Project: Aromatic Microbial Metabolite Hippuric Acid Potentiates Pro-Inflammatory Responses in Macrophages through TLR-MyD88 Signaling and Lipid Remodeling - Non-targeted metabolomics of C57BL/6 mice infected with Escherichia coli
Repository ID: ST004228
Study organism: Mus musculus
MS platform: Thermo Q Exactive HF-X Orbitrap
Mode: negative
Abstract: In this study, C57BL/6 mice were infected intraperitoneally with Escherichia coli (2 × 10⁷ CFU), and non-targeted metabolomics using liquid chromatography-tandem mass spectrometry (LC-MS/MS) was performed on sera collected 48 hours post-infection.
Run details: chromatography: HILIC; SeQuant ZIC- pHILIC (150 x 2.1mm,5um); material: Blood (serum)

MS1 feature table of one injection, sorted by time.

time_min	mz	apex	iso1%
6.63	84.0090	1.6e6	-
6.63	170.9968	1.3e6	4
6.63	174.9565	4.8e5	-
6.65	102.0559	7.2e5	-
6.67	140.0715	2.4e5	-
6.67	450.9804	1.8e5	-
6.67	157.0505	1.7e5	-
6.67	79.9573	1.0e5	-
6.69	209.9341	1.3e6	-
6.69	76.9700	9.7e5	-
6.69	95.9760	1.8e5	-
6.73	95.9801	9.1e5	-
6.73	147.0297	2.5e5	-
6.73	189.0767	2.1e5	-
6.73	98.9738	1.8e5	-
6.73	208.9285	1.1e5	-
6.73	410.1256	9.4e4	-
6.75	154.0575	3.0e6	-
6.75	73.0294	2.6e6	-
6.75	154.0369	8.9e5	-
6.75	380.9886	4.1e5	-
6.75	153.0541	1.3e5	-
6.75	256.9962	1.0e5	-
6.76	130.9571	2.1e6	-
6.76	134.8945	1.7e6	-
6.76	373.0028	4.5e5	14
6.76	328.0227	1.5e5	-
6.78	87.0451	3.6e6	-
6.78	162.8391	1.9e5	-
6.78	161.0454	1.6e5	-
6.78	160.8419	1.6e5	-
6.78	136.8629	1.1e5	-
6.78	167.8365	1.0e5	-
6.78	139.0069	1.0e5	-
6.80	132.9542	9.4e5	-
6.80	174.9565	5.5e5	-
6.80	303.0112	2.5e5	-
6.80	216.0876	1.1e5	-
6.82	379.9923	1.2e5	-
6.84	138.0195	5.3e6	-
6.84	115.0763	5.2e6	-
6.84	190.0342	2.0e5	-
6.84	184.0614	1.6e5	-
6.84	136.8627	1.2e5	-
6.86	188.0927	9.6e5	-
6.86	156.0532	1.3e5	-
6.88	101.0607	5.2e6	-
6.88	92.9279	1.8e6	-
6.88	197.8079	2.1e5	-
6.88	94.9902	1.4e5	-
6.88	184.0709	1.3e5	-
6.88	169.8335	9.5e4	-
6.90	115.0763	4.9e6	-
6.90	87.0451	3.9e6	-
6.90	130.9572	3.4e6	-
6.90	209.9341	2.3e6	-
6.90	196.0648	2.1e6	-
6.90	273.1012	3.2e5	-
6.90	131.9567	1.9e5	-
6.90	270.8983	1.7e5	-
6.91	132.9542	1.2e6	-
6.91	242.1034	4.4e5	-
6.91	268.9013	3.2e5	-
6.91	244.1189	2.5e5	-
6.91	172.0363	1.0e5	-
6.93	237.1245	3.0e6	-
6.93	134.8945	2.1e6	-
6.93	76.9700	9.4e5	-
6.93	164.8394	7.4e5	-
6.93	288.9163	1.5e5	-
6.93	189.0961	1.0e5	-
6.95	75.0087	1.2e6	-
6.95	166.0510	3.1e5	-
6.95	208.9287	2.1e5	-
6.95	293.1756	1.4e5	-
6.97	157.1233	4.7e6	-
6.97	233.9242	5.2e5	-
6.97	178.0542	4.9e5	-
6.97	290.9058	2.2e5	-
6.97	136.8629	1.3e5	-
6.99	286.9119	5.3e6	-
6.99	138.0195	4.8e6	-
6.99	232.9246	3.1e6	-
6.99	130.9571	3.0e6	-
6.99	209.9341	3.0e6	11
6.99	196.0648	2.7e6	-
6.99	288.9089	2.4e6	-
6.99	129.0920	2.3e6	-
6.99	84.0090	1.3e6	-
6.99	313.9083	8.4e5	6
6.99	287.9115	7.9e5	-
6.99	98.9737	4.4e5	-
6.99	364.8891	4.3e5	-
6.99	289.9085	3.4e5	-
6.99	337.8980	3.1e5	-
6.99	366.8862	2.1e5	-
6.99	275.0982	1.4e5	-
6.99	417.1799	1.1e5	-
6.99	346.8785	9.9e4	-
7.01	92.9280	3.1e6	-
